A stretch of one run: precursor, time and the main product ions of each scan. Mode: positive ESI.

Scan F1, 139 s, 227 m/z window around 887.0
large (> 20 %)	156.954,80.955,112.896,91.063,188.902,201.073,167.056,541.174,82.953,217.048,299.062,239.096,832.239
medium (5–20 %)	237.080,104.994,325.114,172.929,114.893,89.114,96.925,147.003,225.044

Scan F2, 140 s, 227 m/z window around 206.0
large (> 20 %)	150.969,72.937,100.116,132.958,55.055,98.979,62.929,55.935,85.035,69.034,82.073,116.986,57.935,119.019,71.049,58.065,57.034,64.927,70.065,111.044,53.039,56.965

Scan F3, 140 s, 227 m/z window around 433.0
large (> 20 %)	59.061,210.149,98.988,55.055,319.100,228.160,215.097,337.213,57.070,100.116,201.074,91.060,395.216
medium (5–20 %)	71.086,85.035,149.024,355.223,145.050,83.057,83.093,379.121,281.108

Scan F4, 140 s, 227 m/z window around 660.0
large (> 20 %)	325.113,80.955,91.063,156.954,85.035,237.080,97.032,167.056,299.062,59.061,100.116,73.047,371.100,542.180,201.074,164.921,225.043,234.990,163.060,82.953,210.149,145.050

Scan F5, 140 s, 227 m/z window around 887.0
large (> 20 %)	156.954,80.955,112.896,188.902,91.063,201.074,82.953,167.056,833.239,96.925,73.047,237.080,299.062
medium (5–20 %)	172.929,217.048,541.175,164.921,359.029,147.003,865.274,325.113,104.994

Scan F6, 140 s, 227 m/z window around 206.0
large (> 20 %)	72.937,150.969,100.116,132.958,55.935,55.055,62.929,98.979,85.035,69.034,116.986,57.935,57.034,75.046,71.049,64.927,119.019,56.965,70.065,58.065,82.073,59.061

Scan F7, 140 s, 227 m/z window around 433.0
large (> 20 %)	319.100,210.149,98.988,59.061,55.055,228.160,337.213,215.097,57.070,100.116,201.074,91.060,355.223,395.216
medium (5–20 %)	149.024,71.086,85.035,281.108,145.050,379.122,67.054,83.093

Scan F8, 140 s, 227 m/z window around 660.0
large (> 20 %)	325.113,85.035,80.955,91.063,156.954,237.080,59.061,100.116,145.050,201.073,167.056,73.047,97.032,299.061,225.043,164.921,182.154,82.952,112.896,371.101,223.064,557.147

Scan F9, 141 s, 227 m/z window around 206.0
large (> 20 %)	150.969,72.937,100.116,132.958,55.055,55.935,98.979,62.929,85.035,69.034,116.986,82.073,119.019,57.935,57.034,71.049,58.065,53.039,59.061,75.046,70.065,56.965

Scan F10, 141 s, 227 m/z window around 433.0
large (> 20 %)	319.100,210.149,98.988,59.061,55.055,228.160,337.213,215.098,201.074,100.116,57.070
medium (5–20 %)	85.035,149.024,91.060,71.086,355.223,395.216,145.050,379.122,281.108,67.054,81.077

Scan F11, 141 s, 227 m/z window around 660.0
large (> 20 %)	325.113,85.035,80.955,91.063,156.955,237.080,167.056,299.062,97.032,201.074,59.061,100.116,164.921,127.039,73.047,145.050,371.102,112.896,163.060,557.145,82.952,225.043

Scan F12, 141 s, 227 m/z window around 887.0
large (> 20 %)	156.954,80.955,188.902,112.896,201.074,91.063,167.056,299.062,285.011,217.048,164.921,379.121,82.953,541.174,96.925,114.893,239.095
medium (5–20 %)	73.047,72.081,833.241,865.280,237.080

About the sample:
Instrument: Q Exactive HF-X
Run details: run type: blank; method: Q Exactive HF-X Orbitrap, ESI positive, DIA
Dataset: MCOH LC-Orbitrap HRMS ESI+ POC Dataset
Keywords: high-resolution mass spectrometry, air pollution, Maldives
